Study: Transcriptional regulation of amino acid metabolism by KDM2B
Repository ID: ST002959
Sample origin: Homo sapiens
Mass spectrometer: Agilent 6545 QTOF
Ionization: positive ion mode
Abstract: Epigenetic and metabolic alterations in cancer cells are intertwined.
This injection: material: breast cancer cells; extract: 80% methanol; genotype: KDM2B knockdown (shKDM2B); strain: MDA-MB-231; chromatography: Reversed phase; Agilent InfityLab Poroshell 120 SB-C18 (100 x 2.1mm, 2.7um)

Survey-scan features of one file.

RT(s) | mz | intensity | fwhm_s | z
208 | 311.1226 | 9.8e5 | 4 | 1
208 | 318.1651 | 7.9e5 | 4 | 1
208 | 499.7303 | 1.7e5 | 4 | 2
209 | 209.0915 | 1.4e6 | 4 | 1
211 | 285.0901 | 4.8e5 | 4 | 1
212 | 287.0761 | 3.2e5 | 4 | 2
213 | 314.0906 | 7.6e5 | 4 | 2
213 | 235.1103 | 3.5e5 | 3 | -
213 | 573.1453 | 2.1e5 | 4 | 1
213 | 294.1436 | 1.2e6 | 4 | 1
213 | 367.1496 | 1.9e5 | 4 | -
214 | 158.0962 | 2.3e5 | 155 | -
214 | 462.7173 | 2.0e5 | 4 | 2
215 | 252.1605 | 1.9e5 | 5 | -
216 | 205.0155 | 3.3e5 | 4 | -
216 | 323.0681 | 3.1e5 | 4 | 2
216 | 220.1710 | 2.3e5 | 3 | -
216 | 189.0428 | 2.1e5 | 4 | -
216 | 192.1204 | 1.7e5 | 4 | -
216 | 236.0336 | 1.7e5 | 4 | -
216 | 372.2106 | 7.5e5 | 4 | 2
216 | 128.1069 | 3.9e5 | 15 | -
216 | 308.0730 | 3.5e5 | 4 | -
216 | 359.2395 | 2.5e5 | 4 | 1
216 | 324.0669 | 1.6e5 | 4 | -
217 | 267.1333 | 1.1e6 | 4 | -
217 | 401.2141 | 2.8e5 | 4 | 1
217 | 285.0822 | 1.7e5 | 4 | 1
218 | 122.0964 | 8.5e5 | 24 | -
219 | 375.1868 | 1.7e5 | 5 | -
220 | 215.0479 | 2.2e5 | 4 | -
221 | 362.1550 | 3.8e5 | 5 | 1
221 | 260.1598 | 1.4e6 | 4 | 1
221 | 295.0957 | 1.1e6 | 4 | 1
221 | 279.1004 | 2.0e5 | 4 | -
222 | 160.0754 | 1.1e6 | 4 | -
222 | 440.1665 | 1.9e5 | 4 | 1
222 | 419.1226 | 1.7e5 | 4 | 1
223 | 194.0478 | 1.5e6 | 4 | -
224 | 289.0480 | 2.8e5 | 4 | 1
224 | 460.7020 | 1.8e5 | 4 | 2
225 | 468.6984 | 2.1e5 | 4 | 2
225 | 306.7974 | 2.1e5 | 4 | 3
225 | 459.6930 | 1.9e5 | 4 | 2
226 | 378.1325 | 2.5e5 | 4 | 1
227 | 271.0740 | 2.1e5 | 6 | -
227 | 166.9845 | 1.8e5 | 61 | -
228 | 235.1104 | 7.8e5 | 5 | 1
229 | 132.9581 | 7.7e5 | 470 | -
229 | 219.1333 | 3.1e5 | 3 | -
229 | 380.1112 | 2.2e5 | 3 | -
229 | 483.1203 | 2.1e5 | 3 | -
229 | 376.1706 | 3.0e5 | 4 | -
229 | 389.2391 | 2.4e5 | 3 | -
229 | 371.1914 | 2.1e5 | 3 | -
229 | 129.0910 | 1.7e5 | 98 | -
230 | 266.0103 | 7.4e5 | 6 | -
230 | 191.1458 | 2.4e5 | 161 | -
230 | 143.1065 | 1.7e5 | 67 | -
231 | 91.0547 | 1.3e6 | 5 | -
231 | 93.0702 | 6.0e5 | 5 | -
231 | 109.0649 | 5.5e5 | 5 | -
231 | 534.1890 | 2.5e5 | 4 | -
231 | 550.1619 | 2.3e5 | 3 | -
231 | 215.1385 | 2.1e5 | 13 | -
231 | 180.1013 | 1.9e5 | 30 | -
231 | 549.1542 | 1.9e5 | 3 | -
231 | 193.9869 | 1.8e5 | 21 | -
231 | 423.2230 | 1.7e5 | 3 | -
231 | 155.1063 | 1.7e5 | 19 | -
231 | 184.9851 | 1.7e5 | 13 | -
231 | 714.2325 | 1.6e5 | 3 | -
231 | 94.0417 | 1.1e6 | 5 | -
231 | 247.6338 | 1.0e6 | 4 | -
231 | 297.0289 | 8.2e5 | 5 | -
231 | 250.0379 | 7.4e5 | 7 | 1
231 | 494.2599 | 5.0e5 | 4 | 1
231 | 105.0701 | 3.7e5 | 4 | -
231 | 353.1468 | 3.1e5 | 3 | -
231 | 304.1495 | 3.0e5 | 5 | -
231 | 430.0807 | 3.0e5 | 5 | -
231 | 673.0811 | 2.6e5 | 3 | -
231 | 369.1110 | 2.5e5 | 5 | -
231 | 148.0752 | 2.3e5 | 4 | -
231 | 385.0844 | 1.9e5 | 4 | -
231 | 176.0929 | 1.7e5 | 102 | -
231 | 143.9588 | 1.7e5 | 5 | -
231 | 431.0876 | 1.7e5 | 5 | -
232 | 211.1435 | 4.7e5 | 7 | -
232 | 204.0414 | 2.3e5 | 3 | -
232 | 293.1159 | 2.1e5 | 4 | -
232 | 584.3931 | 2.1e5 | 5 | 1
233 | 246.1446 | 3.3e5 | 5 | -
233 | 594.2617 | 4.7e5 | 3 | 3
233 | 162.9913 | 1.9e5 | 333 | -
234 | 301.2046 | 1.8e5 | 4 | 2
235 | 127.0389 | 4.4e5 | 24 | -
235 | 128.0705 | 3.7e5 | 22 | -
235 | 248.1490 | 2.2e5 | 5 | -
236 | 237.0862 | 1.2e6 | 4 | 1
236 | 122.0964 | 7.8e5 | 75 | -
236 | 194.1170 | 5.3e5 | 55 | -
236 | 125.0388 | 1.7e5 | 63 | -
237 | 332.1812 | 4.1e5 | 4 | 1
237 | 203.1386 | 2.2e5 | 5 | -
238 | 260.1596 | 3.8e5 | 4 | -
238 | 442.7086 | 2.5e5 | 4 | 2
238 | 125.0595 | 2.3e5 | 4 | -
238 | 143.0700 | 1.9e5 | 25 | -
240 | 120.9809 | 2.4e5 | 58 | -
241 | 265.1208 | 1.4e6 | 4 | 1
241 | 102.9704 | 3.2e5 | 63 | -
242 | 232.1535 | 1.1e6 | 4 | 1
244 | 564.3491 | 1.4e6 | 5 | 2
244 | 127.0501 | 9.1e5 | 3 | -
244 | 295.1810 | 7.5e5 | 4 | 2
244 | 243.0971 | 2.6e5 | 4 | -
245 | 333.1915 | 6.4e5 | 4 | 1
246 | 211.1074 | 5.9e5 | 4 | -
246 | 221.0914 | 3.1e5 | 12 | -
246 | 472.2400 | 2.4e5 | 4 | 1
246 | 152.0703 | 2.2e5 | 34 | -
246 | 332.1810 | 2.7e5 | 4 | -
247 | 263.0956 | 1.2e6 | 4 | -
247 | 376.1700 | 2.9e5 | 4 | -
248 | 295.1282 | 1.5e6 | 4 | 1
248 | 234.1329 | 2.9e5 | 4 | -
248 | 326.0837 | 2.3e5 | 4 | -
248 | 229.1181 | 1.9e5 | 4 | -
248 | 189.1229 | 1.7e5 | 5 | -
249 | 206.1020 | 4.0e5 | 6 | 1
249 | 310.1281 | 4.7e5 | 7 | 1
250 | 192.0860 | 2.8e5 | 5 | -
251 | 261.1435 | 5.2e5 | 4 | -
251 | 250.0929 | 3.5e5 | 4 | 1
252 | 443.1770 | 2.0e5 | 4 | 1
253 | 439.1812 | 1.2e6 | 4 | 1
253 | 311.1226 | 5.7e5 | 4 | 1
254 | 436.7163 | 8.0e5 | 4 | 2
254 | 348.1761 | 2.9e5 | 4 | 1
255 | 247.1282 | 1.2e6 | 4 | -
256 | 119.0856 | 4.1e5 | 453 | -
256 | 128.1069 | 3.5e5 | 32 | -
256 | 227.1019 | 3.1e5 | 4 | -
257 | 331.1245 | 2.3e5 | 5 | 2
257 | 332.1327 | 2.0e5 | 4 | 2
257 | 340.1298 | 1.8e5 | 5 | 2
258 | 160.0966 | 3.1e5 | 4 | -
259 | 251.0767 | 3.0e5 | 4 | -
261 | 225.1202 | 1.9e5 | 4 | -
262 | 352.6948 | 1.6e6 | 4 | 2
262 | 483.1212 | 3.7e5 | 4 | 1
262 | 235.1103 | 2.4e5 | 3 | -
263 | 354.0777 | 1.8e5 | 4 | -
264 | 223.1073 | 7.2e5 | 4 | -
264 | 254.0689 | 2.7e5 | 5 | -
265 | 260.1597 | 6.0e5 | 4 | 1
265 | 310.0880 | 4.3e5 | 4 | 1
265 | 204.0865 | 1.8e5 | 3 | -
266 | 434.1225 | 5.7e5 | 4 | 1
267 | 320.1239 | 2.5e5 | 4 | 1
269 | 274.6458 | 2.0e5 | 4 | 2
269 | 273.6383 | 3.2e5 | 4 | -
272 | 245.1176 | 6.2e5 | 6 | -
272 | 100.0760 | 1.4e6 | 109 | -
272 | 319.0338 | 9.0e5 | 4 | -
272 | 290.1750 | 8.4e5 | 6 | -
272 | 184.0965 | 8.1e5 | 4 | -
272 | 461.2108 | 7.9e5 | 4 | 1
272 | 480.2551 | 4.2e5 | 3 | 1
272 | 320.0422 | 4.1e5 | 4 | 1
272 | 307.1852 | 3.0e5 | 4 | -
272 | 492.1400 | 2.8e5 | 3 | -
272 | 305.0547 | 2.6e5 | 4 | -
272 | 258.0732 | 2.6e5 | 4 | -
272 | 449.2233 | 2.6e5 | 4 | 1
272 | 518.2678 | 2.4e5 | 3 | 1
272 | 304.0700 | 2.4e5 | 4 | -
272 | 439.2273 | 2.2e5 | 3 | -
272 | 473.2106 | 2.1e5 | 3 | 1
272 | 493.1470 | 2.1e5 | 3 | -
272 | 367.1873 | 1.8e5 | 6 | 1
273 | 201.1469 | 1.8e5 | 4 | 2
273 | 346.1596 | 1.7e5 | 4 | 1
274 | 466.2395 | 2.1e5 | 4 | 1
274 | 302.1953 | 6.0e5 | 4 | 1
277 | 146.1173 | 1.0e6 | 5 | -
277 | 426.4798 | 3.3e5 | 6 | 2
277 | 426.7308 | 2.7e5 | 6 | -
277 | 568.3025 | 2.2e5 | 6 | 3
279 | 295.0775 | 3.6e5 | 4 | 1
279 | 382.1958 | 9.7e5 | 4 | 1
279 | 240.1802 | 6.2e5 | 4 | -
279 | 212.1491 | 4.6e5 | 4 | -
280 | 152.1280 | 1.3e6 | 4 | -
280 | 180.1591 | 8.5e5 | 4 | -
280 | 135.1013 | 7.7e5 | 4 | -
281 | 233.0585 | 5.8e5 | 6 | -
282 | 396.7397 | 1.7e5 | 4 | 2
282 | 332.1811 | 3.0e5 | 4 | -
